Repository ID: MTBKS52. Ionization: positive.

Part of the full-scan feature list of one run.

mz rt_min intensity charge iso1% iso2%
473.328 15.63 1.2e1 - - -
617.580 15.64 2.2e1 - - -
506.470 15.64 2.1e1 - - -
511.493 15.64 2.1e1 - - -
514.537 15.64 1.5e1 - - -
136.025 15.64 1.3e1 - - -
496.483 15.64 3.1e1 - - -
480.452 15.64 2.2e1 - - -
568.584 15.65 4.0e1 - - -
630.578 15.65 3.3e1 - - -
570.475 15.65 2.5e1 - - -
636.633 15.66 4.9e1 - - -
245.882 15.66 3.4e1 - - -
624.653 15.66 3.0e1 - - -
577.553 15.66 3.0e1 - - -
581.584 15.66 2.9e1 - - -
146.980 15.66 2.9e1 - - -
587.530 15.66 1.7e1 - - -
100.961 15.66 1.4e1 - - -
554.558 15.67 5.2e1 - - -
524.519 15.67 4.9e1 - - -
145.958 15.67 3.9e1 - - -
595.591 15.67 3.2e1 - - -
498.498 15.67 2.6e1 - - -
656.604 15.67 2.5e1 - - -
142.995 15.67 2.5e1 - - -
751.479 15.67 9.1e0 - - -
634.621 15.68 5.1e1 - - -
604.571 15.68 4.7e1 - - -
648.639 15.68 4.5e1 - - -
632.613 15.68 3.9e1 - - -
101.509 15.68 2.8e1 - - -
630.592 15.68 2.7e1 - - -
927.251 15.68 2.4e1 - - -
528.546 15.68 2.2e1 - - -
380.334 15.68 1.7e1 - - -
558.480 15.68 1.4e1 - - -
718.714 15.68 1.3e1 - - -
638.647 15.69 4.1e1 - - -
512.512 15.69 3.0e1 - - -
647.624 15.69 2.1e1 - - -
556.578 15.69 1.7e1 - - -
588.543 15.69 4.8e1 - - -
510.499 15.69 4.7e1 - - -
614.555 15.69 3.0e1 - - -
691.706 15.69 1.3e1 - - -
551.533 15.70 3.7e1 - - -
662.648 15.70 3.7e1 - - -
568.575 15.71 5.6e1 - - -
145.953 15.71 2.9e1 - - -
584.506 15.71 2.4e1 - - -
700.679 15.71 2.2e1 - - -
492.451 15.71 1.7e1 - - -
608.604 15.72 5.3e1 - - -
429.405 15.72 4.3e1 - - -
579.559 15.72 4.0e1 - - -
593.583 15.72 3.7e1 - - -
453.787 15.72 1.6e1 - - -
709.726 15.72 1.2e1 - - -
536.515 15.73 5.5e1 - - -
549.521 15.73 2.9e1 - - -
702.675 15.73 2.8e1 - - -
576.552 15.74 5.6e1 - - -
548.511 15.74 4.7e1 - - -
100.013 15.74 3.6e1 - - -
563.521 15.74 3.2e1 - - -
142.991 15.74 3.0e1 - - -
284.916 15.74 2.8e1 - - -
527.535 15.74 1.9e1 - - -
507.460 15.74 1.3e1 - - -
509.348 15.74 1.2e1 - - -
137.971 15.74 1.1e1 - - -
552.550 15.75 5.8e1 - - -
628.575 15.75 3.7e1 - - -
633.614 15.75 3.1e1 - - -
629.567 15.75 2.1e1 - - -
570.483 15.75 1.5e1 - - -
521.483 15.75 1.5e1 - - -
641.583 15.75 1.5e1 - - -
457.338 15.75 1.4e1 - - -
556.442 15.75 9.1e0 - - -
574.534 15.75 4.3e1 - - -
624.631 15.76 4.6e1 - - -
646.613 15.76 3.9e1 - - -
689.675 15.76 1.9e1 - - -
555.454 15.76 1.0e1 - - -
664.665 15.77 4.2e1 - - -
674.657 15.77 4.2e1 - - -
758.487 15.77 1.8e1 - - -
650.650 15.78 3.9e1 - - -
115.963 15.78 3.2e1 - - -
591.570 15.78 2.8e1 - - -
698.664 15.78 1.9e1 - - -
140.991 15.79 5.8e1 - - -
562.533 15.79 4.7e1 - - -
638.648 15.79 4.1e1 - - -
182.190 15.79 3.5e1 - - -
623.624 15.79 3.5e1 - - -
621.609 15.79 3.4e1 - - -
678.676 15.79 3.4e1 - - -
572.511 15.79 2.9e1 - - -
533.483 15.79 2.2e1 - - -
717.708 15.79 1.4e1 - - -
149.027 15.79 1.0e1 - - -
648.630 15.80 4.5e1 - - -
560.519 15.80 3.6e1 - - -
652.663 15.80 3.4e1 - - -
666.663 15.80 3.2e1 - - -
649.649 15.80 2.9e1 - - -
686.652 15.80 2.9e1 - - -
535.488 15.80 2.2e1 - - -
526.532 15.80 3.9e1 - - -
146.981 15.80 3.5e1 - - -
546.494 15.80 3.2e1 - - -
595.601 15.80 2.9e1 - - -
575.527 15.80 2.8e1 - - -
569.570 15.80 2.5e1 - - -
661.657 15.80 1.5e1 - - -
724.630 15.80 1.3e1 - - -
618.590 15.81 5.4e1 - - -
662.646 15.81 3.9e1 - - -
637.633 15.81 3.8e1 - - -
577.545 15.81 3.1e1 - - -
587.515 15.81 2.2e1 - - -
495.461 15.81 1.5e1 - - -
110.018 15.81 1.0e1 - - -
610.613 15.82 5.2e1 - - -
596.604 15.82 5.1e1 - - -
339.342 15.82 4.6e1 - - -
644.600 15.82 3.7e1 - - -
625.652 15.82 2.1e1 - - -
708.481 15.82 1.8e1 - - -
471.234 15.82 1.3e1 - - -
167.985 15.82 8.1e0 - - -
243.884 15.83 5.2e1 - - -
397.219 15.83 4.5e1 - - -
630.594 15.83 4.5e1 - - -
601.546 15.83 3.2e1 - - -
498.493 15.83 3.1e1 - - -
633.605 15.83 2.7e1 - - -
142.991 15.83 2.5e1 - - -
927.247 15.83 2.3e1 - - -
521.492 15.83 1.8e1 - - -
273.168 15.83 1.4e1 - - -
136.022 15.83 1.3e1 - - -
618.581 15.84 4.6e1 - - -
672.634 15.84 3.0e1 - - -
102.129 15.84 1.9e1 - - -
391.275 15.84 1.8e1 - - -
484.364 15.84 1.4e1 - - -
183.962 15.84 9.0e0 - - -
576.550 15.85 5.8e1 - - -
534.498 15.85 3.8e1 - - -
556.575 15.85 3.1e1 - - -
115.966 15.85 2.5e1 - - -
140.996 15.86 5.6e1 - - -
582.591 15.86 5.1e1 - - -
593.569 15.86 4.1e1 - - -
600.538 15.86 3.5e1 - - -
339.348 15.86 2.6e1 - - -
357.271 15.86 2.5e1 - - -
718.693 15.86 2.3e1 - - -
165.990 15.86 2.0e1 - - -
662.654 15.86 4.8e1 - - -
407.339 15.86 4.0e1 - - -
658.625 15.86 3.2e1 - - -
613.535 15.86 1.7e1 - - -
640.636 15.87 2.9e1 - - -
659.627 15.87 2.7e1 - - -
612.623 15.87 2.6e1 - - -
520.475 15.87 2.4e1 - - -
514.537 15.87 2.4e1 - - -
682.681 15.87 2.0e1 - - -
138.976 15.87 1.5e1 - - -
928.234 15.88 1.6e1 - - -
243.889 15.89 4.7e1 - - -
574.536 15.89 4.2e1 - - -
579.563 15.89 3.6e1 - - -
508.489 15.89 3.1e1 - - -
618.599 15.90 5.2e1 - - -
540.542 15.90 4.3e1 - - -
603.552 15.90 3.3e1 - - -
518.455 15.90 1.5e1 - - -
652.654 15.91 3.5e1 - - -
357.257 15.91 3.5e1 - - -
496.490 15.91 3.1e1 - - -
582.594 15.91 5.2e1 - - -
662.645 15.91 4.1e1 - - -
706.710 15.91 2.2e1 - - -
618.590 15.92 5.4e1 - - -
508.477 15.92 3.7e1 - - -
567.555 15.92 3.4e1 - - -
621.602 15.92 3.2e1 - - -
702.683 15.92 2.3e1 - - -
509.465 15.92 1.7e1 - - -
497.479 15.92 1.5e1 - - -
685.460 15.92 7.1e0 - - -
581.576 15.93 4.6e1 - - -
591.555 15.93 4.2e1 - - -
593.581 15.93 4.1e1 - - -
642.588 15.93 3.4e1 - - -
512.519 15.93 3.3e1 - - -
573.487 15.93 2.7e1 - - -
596.598 15.94 5.0e1 - - -
510.493 15.94 4.4e1 - - -
565.548 15.94 4.3e1 - - -
522.494 15.94 4.1e1 1 53 -
549.513 15.94 2.7e1 - - -
751.523 15.94 1.4e1 - - -
646.619 15.95 5.5e1 - - -
602.563 15.95 5.1e1 - - -
577.548 15.95 3.9e1 - - -
688.652 15.95 3.3e1 - - -
561.501 15.95 2.8e1 - - -
525.511 15.95 2.4e1 - - -
715.200 15.95 2.4e1 - - -
495.478 15.95 1.5e1 - - -
620.597 15.96 5.3e1 - - -
628.575 15.96 3.1e1 - - -
537.507 15.96 3.0e1 - - -
541.551 15.96 2.8e1 - - -
112.089 15.96 2.1e1 - - -
687.672 15.96 1.6e1 - - -
453.779 15.96 1.3e1 - - -
607.586 15.97 3.9e1 - - -
698.644 15.97 1.8e1 - - -
929.245 15.97 1.1e1 - - -
576.540 15.97 5.7e1 - - -
624.630 15.97 4.6e1 - - -
140.994 15.97 3.8e1 - - -
932.615 15.97 3.2e1 - - -
313.244 15.97 3.0e1 - - -
619.428 15.97 1.3e1 - - -
604.569 15.98 5.6e1 - - -
648.632 15.98 5.2e1 - - -
636.638 15.98 5.0e1 - - -
589.546 15.98 3.0e1 - - -
561.518 15.98 2.6e1 - - -
663.650 15.98 2.1e1 - - -
481.312 15.98 1.1e1 - - -
650.648 15.99 5.2e1 - - -
610.611 15.99 4.5e1 - - -
587.528 15.99 2.6e1 - - -
492.448 15.99 1.7e1 - - -
528.535 15.99 1.6e1 - - -
550.535 16.00 5.7e1 - - -
593.571 16.00 4.2e1 - - -
619.588 16.00 3.8e1 - - -
688.668 16.00 3.2e1 - - -
539.535 16.00 2.6e1 - - -
546.505 16.00 2.4e1 - - -
927.237 16.00 2.4e1 - - -
598.641 16.00 2.4e1 - - -
101.508 16.00 1.6e1 - - -
111.520 16.01 4.6e1 - - -
567.572 16.01 3.2e1 - - -
549.501 16.01 2.8e1 - - -
637.656 16.01 2.6e1 - - -
245.885 16.01 2.3e1 - - -
422.360 16.01 1.5e1 - - -
582.588 16.02 5.5e1 - - -
616.573 16.02 5.3e1 - - -
674.649 16.02 4.3e1 - - -
551.531 16.02 3.5e1 - - -
555.566 16.02 2.9e1 - - -
684.630 16.02 2.7e1 - - -
484.492 16.02 2.0e1 - - -
100.014 16.02 2.0e1 - - -
483.479 16.02 7.3e0 - - -
562.530 16.02 4.9e1 - - -
140.997 16.02 4.1e1 - - -
112.516 16.02 2.9e1 - - -
707.461 16.02 1.9e1 - - -
500.523 16.02 1.4e1 - - -
576.545 16.03 5.7e1 - - -
548.516 16.03 4.7e1 - - -
662.647 16.03 4.4e1 - - -
581.581 16.03 4.3e1 - - -
660.634 16.03 4.1e1 - - -
534.502 16.03 3.5e1 - - -
510.501 16.03 3.5e1 - - -
574.520 16.03 3.2e1 - - -
136.021 16.03 2.0e1 - - -
673.651 16.03 1.9e1 - - -
609.380 16.03 1.1e1 - - -
407.328 16.04 2.9e1 - - -
498.488 16.04 2.2e1 - - -
610.621 16.05 5.2e1 - - -
595.598 16.05 3.9e1 - - -
547.503 16.05 2.5e1 - - -
584.494 16.05 1.6e1 - - -
727.658 16.05 1.6e1 - - -
719.543 16.05 1.5e1 - - -
644.609 16.06 4.5e1 - - -
638.645 16.06 4.4e1 - - -
546.495 16.06 3.1e1 - - -
575.520 16.06 2.8e1 - - -
357.259 16.06 2.7e1 - - -
663.657 16.06 2.4e1 - - -
525.517 16.06 2.3e1 - - -
514.521 16.06 2.1e1 - - -
708.704 16.06 1.6e1 - - -
861.484 16.06 1.6e1 - - -
538.529 16.07 5.6e1 - - -
596.605 16.07 4.6e1 - - -
560.511 16.07 3.2e1 - - -
480.447 16.07 1.7e1 - - -
588.549 16.08 5.2e1 - - -
579.566 16.08 4.8e1 - - -
624.638 16.08 3.8e1 - - -
647.623 16.08 3.3e1 - - -
313.230 16.08 2.0e1 - - -
536.506 16.08 5.4e1 - - -
660.643 16.08 4.9e1 - - -
664.660 16.08 4.2e1 - - -
554.562 16.09 5.3e1 - - -
146.982 16.09 3.7e1 - - -
609.592 16.09 3.6e1 - - -
563.531 16.09 3.5e1 - - -
645.604 16.09 2.8e1 - - -
597.610 16.09 2.4e1 - - -
339.345 16.09 2.2e1 - - -
640.581 16.09 2.1e1 - - -
545.477 16.09 2.1e1 - - -
443.333 16.09 2.0e1 - - -
593.564 16.10 4.5e1 - - -
534.493 16.10 3.8e1 - - -
589.542 16.10 3.4e1 - - -
565.552 16.10 3.3e1 - - -
511.494 16.10 2.1e1 - - -
513.508 16.10 1.7e1 - - -
489.354 16.10 1.7e1 - - -
459.333 16.10 1.1e1 - - -
616.581 16.11 4.2e1 - - -
677.680 16.11 3.2e1 - - -
647.619 16.11 3.1e1 - - -
506.463 16.11 2.5e1 - - -
652.657 16.12 4.8e1 - - -
610.612 16.12 4.5e1 - - -
619.586 16.12 4.1e1 - - -
243.883 16.12 3.7e1 - - -
572.490 16.12 3.4e1 - - -
551.522 16.12 3.3e1 - - -
182.195 16.12 3.1e1 - - -
637.639 16.12 3.0e1 - - -
102.127 16.12 2.0e1 - - -
170.097 16.12 1.1e1 - - -
609.612 16.13 4.0e1 - - -
520.484 16.13 3.2e1 - - -
556.580 16.13 3.1e1 - - -
546.509 16.13 2.7e1 - - -
629.572 16.13 2.6e1 - - -
688.663 16.13 3.5e1 - - -
496.490 16.13 3.3e1 - - -
549.511 16.13 3.2e1 - - -
532.483 16.13 2.5e1 - - -
500.516 16.13 1.6e1 - - -
499.497 16.13 1.5e1 - - -
709.470 16.13 1.3e1 - - -
408.366 16.13 1.3e1 - - -
524.521 16.14 5.1e1 - - -
145.958 16.14 1.8e1 - - -
100.012 16.14 1.7e1 - - -
424.351 16.14 1.7e1 - - -
504.451 16.14 1.0e1 - - -
579.554 16.15 4.7e1 - - -
591.551 16.15 3.6e1 - - -
690.677 16.15 3.6e1 - - -
429.308 16.15 2.4e1 - - -
699.649 16.15 1.6e1 - - -
129.985 16.15 1.0e1 - - -
636.639 16.16 5.6e1 - - -
536.515 16.16 5.1e1 - - -
660.632 16.16 4.4e1 - - -
560.520 16.16 3.4e1 - - -
186.984 16.16 1.9e1 - - -
521.476 16.16 1.9e1 - - -
528.553 16.16 1.9e1 - - -
634.623 16.17 5.7e1 - - -
605.571 16.17 4.6e1 - - -
649.640 16.17 3.2e1 - - -
671.598 16.17 2.3e1 - - -
136.022 16.17 1.2e1 - - -
284.287 16.17 9.9e0 - - -
512.518 16.18 3.3e1 - - -
141.988 16.18 3.0e1 - - -
103.958 16.18 2.8e1 - - -
539.530 16.18 2.5e1 - - -
520.479 16.18 2.3e1 - - -
705.706 16.18 1.5e1 - - -
538.535 16.19 5.6e1 1 46 -
638.649 16.19 4.9e1 - - -
184.987 16.19 4.7e1 - - -
540.550 16.19 4.6e1 - - -
616.570 16.19 4.2e1 - - -
674.658 16.19 3.9e1 - - -
614.562 16.19 3.5e1 - - -
601.557 16.19 2.2e1 - - -
719.534 16.19 1.8e1 - - -
597.474 16.19 1.3e1 - - -
